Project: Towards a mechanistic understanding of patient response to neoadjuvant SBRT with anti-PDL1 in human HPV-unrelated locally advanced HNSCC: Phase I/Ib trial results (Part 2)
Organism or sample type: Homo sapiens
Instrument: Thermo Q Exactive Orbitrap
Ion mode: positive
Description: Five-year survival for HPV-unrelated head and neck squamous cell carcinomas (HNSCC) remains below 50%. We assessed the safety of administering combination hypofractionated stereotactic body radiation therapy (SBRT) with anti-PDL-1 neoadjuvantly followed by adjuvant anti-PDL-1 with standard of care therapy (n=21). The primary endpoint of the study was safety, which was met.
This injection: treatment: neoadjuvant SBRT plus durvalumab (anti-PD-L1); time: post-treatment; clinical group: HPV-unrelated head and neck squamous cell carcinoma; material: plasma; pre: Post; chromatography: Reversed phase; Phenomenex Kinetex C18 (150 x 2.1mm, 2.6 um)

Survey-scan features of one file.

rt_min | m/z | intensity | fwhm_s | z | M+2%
2.88 | 224.988 | 4.4e3 | 9 | - | -
2.88 | 199.015 | 4.0e3 | 9 | - | -
2.88 | 91.006 | 3.6e3 | 9 | - | -
2.88 | 745.593 | 2.8e3 | 8 | - | -
2.88 | 187.071 | 2.8e3 | 23 | - | -
2.88 | 836.667 | 2.6e3 | 8 | - | -
2.88 | 822.091 | 2.4e3 | 5 | - | -
2.88 | 140.011 | 2.4e3 | 19 | - | -
2.88 | 784.640 | 1.8e3 | 4 | - | -
2.88 | 643.587 | 1.5e3 | 4 | - | -
2.89 | 520.339 | 6.6e4 | 5 | 1 | -
2.89 | 542.321 | 1.7e4 | 7 | 1 | -
2.89 | 624.280 | 4.5e3 | 5 | - | -
2.89 | 582.295 | 4.1e3 | 4 | - | -
2.89 | 790.621 | 3.5e3 | 16 | - | -
2.89 | 788.669 | 1.9e3 | 5 | - | -
2.89 | 891.542 | 1.9e3 | 5 | - | -
2.89 | 214.253 | 1.3e3 | 6 | - | -
2.90 | 282.279 | 1.3e4 | 3 | 1 | -
2.90 | 785.085 | 3.2e3 | 20 | - | -
2.90 | 600.279 | 2.6e3 | 3 | - | -
2.90 | 195.123 | 1.9e3 | 5 | - | -
2.90 | 746.569 | 1.8e3 | 6 | - | -
2.91 | 84.081 | 1.9e5 | 3 | 1 | -
2.91 | 81.045 | 1.3e5 | 2 | - | -
2.91 | 113.071 | 9.8e4 | 2 | - | -
2.91 | 140.082 | 9.5e4 | 2 | - | -
2.91 | 95.060 | 3.7e4 | 2 | - | -
2.91 | 179.093 | 2.3e4 | 3 | - | -
2.91 | 102.074 | 1.7e4 | 46 | - | -
2.91 | 102.066 | 1.6e4 | 18 | - | -
2.91 | 100.076 | 1.4e4 | 23 | - | -
2.91 | 110.071 | 1.3e4 | 2 | - | -
2.91 | 120.056 | 9.5e3 | 4 | - | -
2.91 | 482.360 | 7.9e3 | 9 | 1 | -
2.91 | 805.556 | 7.8e3 | 7 | - | -
2.91 | 76.039 | 6.7e3 | 3 | - | -
2.91 | 512.334 | 5.2e3 | 6 | - | -
2.91 | 87.055 | 4.9e3 | 3 | - | -
2.91 | 824.555 | 4.7e3 | 6 | - | -
2.91 | 135.067 | 4.5e3 | 3 | - | -
2.91 | 129.066 | 3.5e3 | 6 | - | -
2.91 | 118.050 | 3.5e3 | 4 | - | -
2.91 | 155.118 | 3.3e3 | 3 | - | -
2.91 | 844.525 | 3.0e3 | 14 | - | -
2.91 | 123.055 | 2.9e3 | 6 | - | -
2.91 | 106.950 | 2.9e3 | 8 | - | -
2.91 | 300.633 | 2.8e3 | 5 | - | -
2.91 | 848.557 | 2.5e3 | 12 | - | -
2.91 | 132.102 | 2.5e3 | 11 | - | -
2.91 | 145.127 | 2.2e3 | 7 | - | -
2.91 | 79.021 | 2.1e3 | 14 | - | -
2.91 | 252.174 | 2.0e3 | 7 | - | -
2.91 | 213.142 | 1.9e3 | 8 | - | -
2.91 | 85.067 | 1.8e3 | 9 | - | -
2.91 | 743.542 | 1.7e3 | 4 | - | -
2.91 | 190.902 | 1.7e3 | 3 | - | -
2.91 | 775.603 | 1.5e3 | 4 | - | -
2.91 | 140.951 | 1.4e3 | 3 | - | -
2.92 | 185.983 | 1.3e4 | 40 | - | -
2.92 | 112.021 | 3.6e3 | 2 | - | -
2.92 | 755.541 | 3.2e3 | 7 | - | -
2.92 | 725.556 | 2.5e3 | 8 | - | -
2.92 | 534.316 | 2.5e3 | 5 | - | -
2.93 | 795.069 | 3.5e3 | 13 | - | -
2.93 | 216.986 | 2.6e3 | 26 | - | -
2.93 | 254.190 | 1.6e3 | 7 | - | -
2.93 | 261.131 | 1.4e3 | 5 | - | -
2.93 | 104.107 | 1.0e4 | 4 | - | -
2.94 | 796.076 | 4.9e3 | 19 | - | -
2.94 | 112.519 | 3.5e3 | 10 | - | -
2.94 | 172.103 | 2.3e3 | 3 | - | -
2.94 | 482.405 | 2.3e3 | 5 | - | -
2.94 | 333.334 | 2.1e3 | 3 | - | -
2.95 | 806.569 | 1.1e5 | 10 | 1 | -
2.95 | 787.603 | 8.7e4 | 29 | - | -
2.95 | 105.953 | 8.4e4 | 13 | - | -
2.95 | 782.567 | 7.0e4 | 32 | - | -
2.95 | 808.581 | 6.9e4 | 29 | - | -
2.95 | 828.551 | 3.4e4 | 8 | 1 | 18
2.95 | 832.582 | 3.2e4 | 31 | 1 | -
2.95 | 494.323 | 1.9e4 | 8 | 1 | -
2.95 | 802.535 | 1.5e4 | 16 | 1 | -
2.95 | 804.550 | 1.1e4 | 8 | - | -
2.95 | 866.540 | 6.1e3 | 6 | - | -
2.95 | 754.537 | 5.8e3 | 6 | - | -
2.95 | 172.975 | 5.2e3 | 29 | - | -
2.95 | 886.509 | 4.2e3 | 5 | - | -
2.95 | 820.581 | 4.1e3 | 20 | 2 | -
2.95 | 584.472 | 3.4e3 | 3 | - | -
2.95 | 336.325 | 2.7e3 | 5 | - | -
2.95 | 790.535 | 2.4e3 | 4 | - | -
2.95 | 700.526 | 2.2e3 | 6 | - | -
2.95 | 142.984 | 1.5e3 | 5 | - | -
2.95 | 788.669 | 1.4e3 | 2 | - | -
2.95 | 182.154 | 1.4e3 | 3 | - | -
2.96 | 179.093 | 2.1e4 | 2 | - | -
2.96 | 138.906 | 1.1e4 | 5 | - | -
2.96 | 226.180 | 8.5e3 | 3 | - | -
2.96 | 162.907 | 6.9e3 | 13 | - | -
2.96 | 354.336 | 6.7e3 | 3 | - | -
2.96 | 540.446 | 6.5e3 | 2 | - | -
2.96 | 210.127 | 6.0e3 | 47 | - | -
2.96 | 516.305 | 5.8e3 | 8 | - | -
2.96 | 809.083 | 3.8e3 | 13 | - | -
2.96 | 282.168 | 3.6e3 | 11 | - | -
2.96 | 116.082 | 3.2e3 | 7 | - | -
2.96 | 112.021 | 3.2e3 | 4 | - | -
2.96 | 818.565 | 3.2e3 | 15 | - | -
2.96 | 806.060 | 3.1e3 | 26 | - | -
2.96 | 150.103 | 2.8e3 | 4 | - | -
2.96 | 178.159 | 2.4e3 | 8 | - | -
2.96 | 550.628 | 2.0e3 | 9 | - | -
2.96 | 184.112 | 1.9e3 | 14 | - | -
2.96 | 790.571 | 1.8e3 | 4 | - | -
2.96 | 381.985 | 1.8e3 | 4 | - | -
2.96 | 133.063 | 1.8e3 | 4 | - | -
2.96 | 93.057 | 1.5e3 | 8 | - | -
2.96 | 135.117 | 1.5e3 | 6 | - | -
2.97 | 81.045 | 6.7e4 | 2 | - | -
2.97 | 438.297 | 2.0e3 | 6 | - | -
2.97 | 114.066 | 1.4e3 | 7 | - | -
2.98 | 496.420 | 5.1e3 | 5 | - | -
2.98 | 887.513 | 3.0e3 | 10 | - | -
2.98 | 738.503 | 2.2e3 | 4 | - | -
2.98 | 521.419 | 8.1e3 | 3 | - | -
2.98 | 561.412 | 6.5e3 | 4 | - | -
2.99 | 457.350 | 5.3e3 | 6 | - | -
2.99 | 539.430 | 2.2e3 | 3 | - | -
2.99 | 504.342 | 1.8e3 | 5 | - | -
2.99 | 815.692 | 1.7e3 | 7 | - | -
3.00 | 81.045 | 7.3e4 | 2 | - | -
3.00 | 140.082 | 4.1e4 | 4 | - | -
3.00 | 98.071 | 1.4e4 | 4 | - | -
3.00 | 84.057 | 8.6e3 | 4 | - | -
3.00 | 733.612 | 2.1e3 | 6 | - | -
3.00 | 119.090 | 1.4e3 | 3 | - | -
3.01 | 179.093 | 1.2e4 | 2 | - | -
3.02 | 716.522 | 1.9e3 | 4 | - | -
3.03 | 469.388 | 1.4e4 | 3 | 1 | -
3.03 | 228.196 | 1.2e4 | 10 | 1 | -
3.03 | 226.180 | 6.5e3 | 4 | - | -
3.03 | 244.191 | 6.2e3 | 3 | - | -
3.03 | 808.076 | 3.3e3 | 9 | 1 | -
3.03 | 408.308 | 2.6e3 | 2 | - | -
3.03 | 172.103 | 1.4e3 | 2 | - | -
3.04 | 491.370 | 9.5e3 | 3 | - | -
3.04 | 364.342 | 4.6e3 | 5 | - | -
3.04 | 236.998 | 4.4e3 | 7 | - | -
3.04 | 755.541 | 3.1e3 | 3 | - | -
3.04 | 226.035 | 2.1e3 | 4 | - | -
3.04 | 219.873 | 1.9e3 | 5 | - | -
3.04 | 743.543 | 1.9e3 | 6 | - | -
3.04 | 151.123 | 1.8e3 | 5 | - | -
3.04 | 838.628 | 1.7e3 | 4 | - | -
3.04 | 105.953 | 7.5e4 | 3 | - | -
3.04 | 179.933 | 4.2e3 | 9 | - | -
3.04 | 196.865 | 3.4e3 | 5 | - | -
3.04 | 508.376 | 3.3e3 | 8 | - | -
3.04 | 584.473 | 3.2e3 | 2 | - | -
3.04 | 570.354 | 2.8e3 | 5 | - | -
3.04 | 226.951 | 2.5e3 | 5 | - | -
3.04 | 106.950 | 2.4e3 | 3 | - | -
3.04 | 184.018 | 2.0e3 | 7 | - | -
3.04 | 90.091 | 1.8e3 | 8 | - | -
3.05 | 101.071 | 3.6e5 | 67 | - | -
3.05 | 81.045 | 8.9e4 | 2 | - | -
3.05 | 140.082 | 7.4e4 | 2 | - | -
3.05 | 113.071 | 6.3e4 | 3 | - | -
3.05 | 121.974 | 4.1e4 | 7 | - | -
3.05 | 95.060 | 2.0e4 | 2 | - | -
3.05 | 136.087 | 1.7e4 | 2 | - | -
3.05 | 138.066 | 1.5e4 | 7 | - | -
3.05 | 98.071 | 1.5e4 | 3 | - | -
3.05 | 84.057 | 1.2e4 | 5 | - | -
3.05 | 124.051 | 8.8e3 | 2 | - | -
3.05 | 110.071 | 6.5e3 | 2 | - | -
3.05 | 140.904 | 6.4e3 | 8 | - | -
3.05 | 120.055 | 6.3e3 | 3 | - | -
3.05 | 836.615 | 6.2e3 | 5 | - | -
3.05 | 160.074 | 5.3e3 | 2 | - | -
3.05 | 175.098 | 4.5e3 | 2 | - | -
3.05 | 198.862 | 3.8e3 | 6 | - | -
3.05 | 109.076 | 3.8e3 | 3 | - | -
3.05 | 107.060 | 3.6e3 | 5 | - | -
3.05 | 167.093 | 3.4e3 | 3 | - | -
3.05 | 181.930 | 3.2e3 | 17 | - | -
3.05 | 138.102 | 2.6e3 | 15 | - | -
3.05 | 111.055 | 2.4e3 | 4 | - | -
3.05 | 145.127 | 2.1e3 | 6 | - | -
3.05 | 482.324 | 2.1e3 | 7 | - | -
3.05 | 192.138 | 2.0e3 | 6 | - | -
3.05 | 165.925 | 1.7e3 | 4 | - | -
3.06 | 104.107 | 2.0e4 | 2 | - | -
3.06 | 133.033 | 3.8e3 | 5 | - | -
3.06 | 819.068 | 3.0e3 | 5 | - | -
3.06 | 102.055 | 2.0e3 | 12 | - | -
3.06 | 231.251 | 2.0e3 | 6 | - | -
3.06 | 198.017 | 1.6e3 | 4 | - | -
3.06 | 221.870 | 1.4e3 | 3 | - | -
3.06 | 222.052 | 1.1e3 | 4 | - | -
3.07 | 496.420 | 5.8e3 | 3 | - | -
3.07 | 273.167 | 1.5e3 | 5 | - | -
3.08 | 142.123 | 3.4e3 | 31 | - | -
3.08 | 132.055 | 3.1e3 | 14 | - | -
3.08 | 810.091 | 1.8e3 | 4 | - | -
3.08 | 279.159 | 1.8e3 | 6 | - | -
3.08 | 212.201 | 1.6e3 | 14 | - | -
3.09 | 408.368 | 5.2e3 | 3 | - | -
3.09 | 452.394 | 3.9e3 | 3 | - | -
3.10 | 413.323 | 4.3e3 | 2 | - | -
3.10 | 252.174 | 2.5e3 | 18 | - | -
3.10 | 120.102 | 2.1e3 | 5 | - | -
3.10 | 144.837 | 2.0e3 | 7 | - | -
3.10 | 121.023 | 1.9e3 | 4 | - | -
3.10 | 185.988 | 1.9e3 | 16 | - | -
3.10 | 215.089 | 1.7e3 | 3 | - | -
3.11 | 81.045 | 9.1e4 | 3 | - | -
3.11 | 71.060 | 1.3e4 | 4 | - | -
3.11 | 110.071 | 6.7e3 | 5 | - | -
3.11 | 111.522 | 6.1e3 | 6 | - | -
3.11 | 159.076 | 3.5e3 | 4 | - | -
3.11 | 75.055 | 2.7e3 | 4 | - | -
3.11 | 150.103 | 2.6e3 | 5 | - | -
3.11 | 130.086 | 2.4e3 | 14 | - | -
3.11 | 172.103 | 1.8e3 | 5 | - | -
3.11 | 745.592 | 1.8e3 | 6 | - | -
3.11 | 99.055 | 3.2e4 | 7 | - | -
3.11 | 163.098 | 1.7e4 | 6 | - | -
3.11 | 152.082 | 8.1e3 | 6 | - | -
3.11 | 117.066 | 5.2e3 | 4 | - | -
3.11 | 143.118 | 4.0e3 | 14 | - | -
3.11 | 153.090 | 2.9e3 | 4 | - | -
3.11 | 848.554 | 2.7e3 | 7 | - | -
3.11 | 118.050 | 2.5e3 | 3 | - | -
3.11 | 150.066 | 2.4e3 | 3 | - | -
3.12 | 140.082 | 7.1e4 | 3 | 1 | -
3.12 | 179.093 | 3.4e4 | 4 | 1 | -
3.12 | 122.071 | 2.3e4 | 7 | - | -
3.12 | 161.082 | 1.1e4 | 5 | - | -
3.12 | 137.082 | 7.4e3 | 4 | - | -
3.12 | 135.079 | 6.1e3 | 7 | - | -
3.12 | 134.071 | 5.1e3 | 4 | - | -
3.12 | 154.097 | 4.7e3 | 4 | - | -
3.12 | 139.087 | 2.8e3 | 15 | - | -
3.12 | 121.063 | 2.7e3 | 4 | - | -
3.12 | 187.126 | 2.7e3 | 5 | - | -
3.12 | 643.586 | 1.7e3 | 5 | - | -
3.13 | 281.164 | 1.5e4 | 47 | - | -
3.13 | 136.112 | 1.3e4 | 11 | - | -
3.13 | 84.057 | 1.2e4 | 2 | - | -
3.13 | 85.076 | 6.6e3 | 3 | - | -
3.13 | 116.107 | 5.7e3 | 5 | - | -
3.13 | 100.039 | 4.9e3 | 4 | - | -
3.13 | 96.055 | 4.3e3 | 4 | - | -
3.13 | 108.056 | 3.9e3 | 4 | - | -
3.13 | 468.419 | 3.5e3 | 10 | - | -
3.13 | 820.581 | 3.4e3 | 9 | 2 | -
3.13 | 137.096 | 3.2e3 | 28 | - | -
3.13 | 228.232 | 3.1e3 | 7 | - | -
3.13 | 112.021 | 3.0e3 | 10 | - | -
3.13 | 195.123 | 3.0e3 | 8 | - | -
3.13 | 230.140 | 2.7e3 | 4 | - | -
3.13 | 798.540 | 2.6e3 | 7 | - | -
3.13 | 226.159 | 2.6e3 | 9 | - | -
3.13 | 226.035 | 2.5e3 | 9 | - | -
3.13 | 248.170 | 2.3e3 | 16 | - | -
3.13 | 145.031 | 2.1e3 | 12 | - | -
3.13 | 468.388 | 2.0e3 | 4 | - | -
3.13 | 107.070 | 1.9e3 | 7 | - | -
3.13 | 144.931 | 1.9e3 | 12 | - | -
3.13 | 132.102 | 1.9e3 | 11 | - | -
3.13 | 129.102 | 1.9e3 | 7 | - | -
3.13 | 212.164 | 1.7e3 | 4 | - | -
3.13 | 438.379 | 1.6e3 | 5 | - | -
3.14 | 135.117 | 1.6e3 | 6 | - | -
3.15 | 90.507 | 3.0e3 | 3 | - | -
3.15 | 224.011 | 2.1e3 | 4 | - | -
3.15 | 130.533 | 1.8e3 | 3 | - | -
3.16 | 84.057 | 1.1e4 | 6 | - | -
3.16 | 185.007 | 1.9e3 | 3 | - | -
3.16 | 697.525 | 1.6e3 | 6 | - | -
3.16 | 380.209 | 3.8e3 | 3 | - | -
3.16 | 819.068 | 2.1e3 | 3 | - | -
3.17 | 178.159 | 2.3e3 | 6 | - | -
3.18 | 105.953 | 1.1e5 | 13 | - | -
3.18 | 171.149 | 2.8e4 | 65 | 1 | -
3.18 | 104.107 | 2.5e4 | 2 | - | -
3.18 | 136.112 | 1.2e4 | 9 | - | -
3.18 | 213.146 | 1.2e4 | 41 | - | -
3.18 | 94.065 | 5.9e3 | 3 | - | -
3.18 | 112.519 | 3.2e3 | 5 | - | -
3.18 | 123.941 | 3.0e3 | 4 | - | -
3.18 | 268.263 | 2.9e3 | 22 | - | -
3.18 | 212.201 | 2.7e3 | 3 | - | -
3.18 | 164.143 | 2.7e3 | 13 | - | -
3.18 | 809.084 | 2.3e3 | 4 | - | -
3.18 | 137.025 | 2.3e3 | 16 | - | -
3.18 | 214.253 | 2.0e3 | 10 | - | -
3.18 | 73.076 | 2.0e3 | 4 | - | -
3.18 | 114.066 | 1.9e3 | 3 | - | -
3.18 | 109.022 | 1.9e3 | 9 | - | -
3.18 | 296.294 | 1.8e3 | 3 | - | -
3.18 | 90.055 | 1.8e3 | 6 | - | -
3.18 | 143.974 | 1.8e3 | 6 | - | -
3.18 | 121.039 | 1.4e3 | 6 | - | -
3.19 | 179.093 | 2.6e4 | 4 | - | -
3.19 | 150.103 | 3.8e3 | 3 | - | -
3.19 | 240.232 | 2.7e3 | 13 | - | -
3.19 | 837.618 | 2.7e3 | 3 | - | -
3.19 | 173.941 | 2.2e3 | 16 | - | -
3.19 | 79.021 | 2.1e3 | 5 | - | -
3.20 | 81.045 | 1.4e5 | 2 | 1 | -
3.20 | 113.071 | 1.0e5 | 2 | 1 | -
3.20 | 140.082 | 7.8e4 | 2 | - | -
3.20 | 99.055 | 4.1e4 | 2 | - | -
3.20 | 100.063 | 2.6e4 | 7 | - | -
3.20 | 95.060 | 2.4e4 | 2 | - | -
3.20 | 136.087 | 1.8e4 | 4 | - | -
3.20 | 98.071 | 1.6e4 | 2 | - | -
3.20 | 80.049 | 1.4e4 | 9 | - | -
3.20 | 71.060 | 1.3e4 | 2 | - | -
3.20 | 110.071 | 9.9e3 | 3 | - | -
3.20 | 72.044 | 8.2e3 | 3 | - | -
3.20 | 149.082 | 7.4e3 | 4 | - | -
3.20 | 111.092 | 5.9e3 | 8 | - | -
3.20 | 148.087 | 5.9e3 | 4 | - | -
3.20 | 82.065 | 5.7e3 | 3 | - | -
3.20 | 144.933 | 2.6e3 | 21 | - | -
3.20 | 227.154 | 2.5e3 | 17 | - | -
3.20 | 224.988 | 2.4e3 | 3 | - | -
3.20 | 129.066 | 1.9e3 | 7 | - | -
3.20 | 293.097 | 1.5e3 | 3 | - | -
3.21 | 310.310 | 6.8e3 | 4 | - | -
3.21 | 734.569 | 5.9e3 | 4 | - | -
3.21 | 359.240 | 5.6e3 | 4 | - | -
3.21 | 91.505 | 2.7e3 | 5 | - | -
3.21 | 104.953 | 1.3e3 | 3 | - | -
3.21 | 184.133 | 1.3e3 | 4 | - | -
3.22 | 394.352 | 2.9e3 | 4 | - | -
3.22 | 482.405 | 2.1e3 | 6 | - | -
3.22 | 110.522 | 2.0e3 | 7 | - | -
3.22 | 123.100 | 1.3e3 | 3 | - | -
3.23 | 868.540 | 3.1e3 | 10 | - | -
3.23 | 431.351 | 2.4e3 | 6 | - | -
3.23 | 796.076 | 2.3e3 | 5 | - | -
3.25 | 112.896 | 2.2e3 | 4 | - | -
3.26 | 99.055 | 2.0e4 | 2 | - | -
3.26 | 522.345 | 7.4e3 | 8 | - | -
3.26 | 562.325 | 5.7e3 | 2 | - | -
3.26 | 548.359 | 4.6e3 | 14 | - | -
3.26 | 558.295 | 3.6e3 | 4 | - | -
3.26 | 796.619 | 3.6e3 | 9 | - | -
3.26 | 605.314 | 3.5e3 | 12 | - | -
3.26 | 326.378 | 2.8e3 | 19 | - | -
3.26 | 145.127 | 2.6e3 | 11 | - | -
3.26 | 188.978 | 2.0e3 | 4 | - | -
3.26 | 658.238 | 2.0e3 | 6 | - | -
3.26 | 145.023 | 1.9e3 | 3 | - | -
3.28 | 600.279 | 8.2e3 | 8 | - | -
3.28 | 841.528 | 3.7e3 | 8 | 1 | -
3.28 | 818.565 | 3.1e3 | 3 | - | -
3.28 | 606.308 | 2.6e3 | 15 | - | -
3.28 | 112.021 | 1.9e3 | 5 | - | -
3.28 | 792.552 | 1.7e3 | 5 | - | -
3.28 | 582.260 | 1.6e3 | 5 | - | -
3.29 | 240.121 | 6.8e3 | 44 | - | -
3.29 | 224.989 | 2.4e3 | 5 | - | -
3.29 | 182.985 | 8.3e3 | 23 | - | -
3.29 | 123.055 | 3.1e3 | 9 | - | -
3.29 | 795.573 | 3.1e3 | 10 | - | -
3.29 | 642.246 | 2.7e3 | 7 | - | -
3.29 | 119.089 | 2.6e3 | 18 | - | -
3.29 | 703.572 | 2.5e3 | 11 | - | -
3.29 | 91.006 | 1.9e3 | 3 | - | -
3.29 | 306.819 | 1.9e3 | 6 | - | -
3.29 | 769.556 | 1.5e3 | 3 | - | -
3.29 | 178.949 | 1.5e3 | 4 | - | -
3.30 | 123.971 | 1.5e4 | 12 | - | -
3.30 | 203.933 | 9.1e3 | 17 | - | -
3.30 | 140.904 | 8.8e3 | 11 | - | -
3.30 | 196.865 | 5.4e3 | 10 | - | -
3.30 | 181.930 | 4.5e3 | 10 | - | -
3.30 | 138.995 | 2.9e3 | 21 | - | -
3.30 | 221.870 | 2.3e3 | 11 | - | -
3.30 | 795.607 | 2.0e3 | 7 | - | -
3.30 | 252.195 | 1.9e3 | 21 | - | -
3.30 | 139.050 | 1.8e3 | 4 | - | -
3.30 | 774.599 | 1.6e3 | 9 | - | -
3.31 | 524.370 | 1.6e5 | 17 | 1 | 6
3.31 | 520.339 | 1.5e5 | 9 | 1 | -
3.31 | 105.953 | 1.2e5 | 3 | - | -
3.31 | 546.352 | 7.1e4 | 14 | 1 | -
3.31 | 542.321 | 6.0e4 | 9 | 1 | -
3.31 | 216.923 | 7.4e3 | 10 | - | -
3.31 | 213.983 | 4.9e3 | 17 | - | -
3.31 | 282.279 | 3.7e3 | 7 | - | -
3.31 | 602.277 | 3.5e3 | 11 | - | -
3.31 | 820.581 | 3.1e3 | 7 | - | -
3.31 | 753.587 | 3.0e3 | 10 | - | -
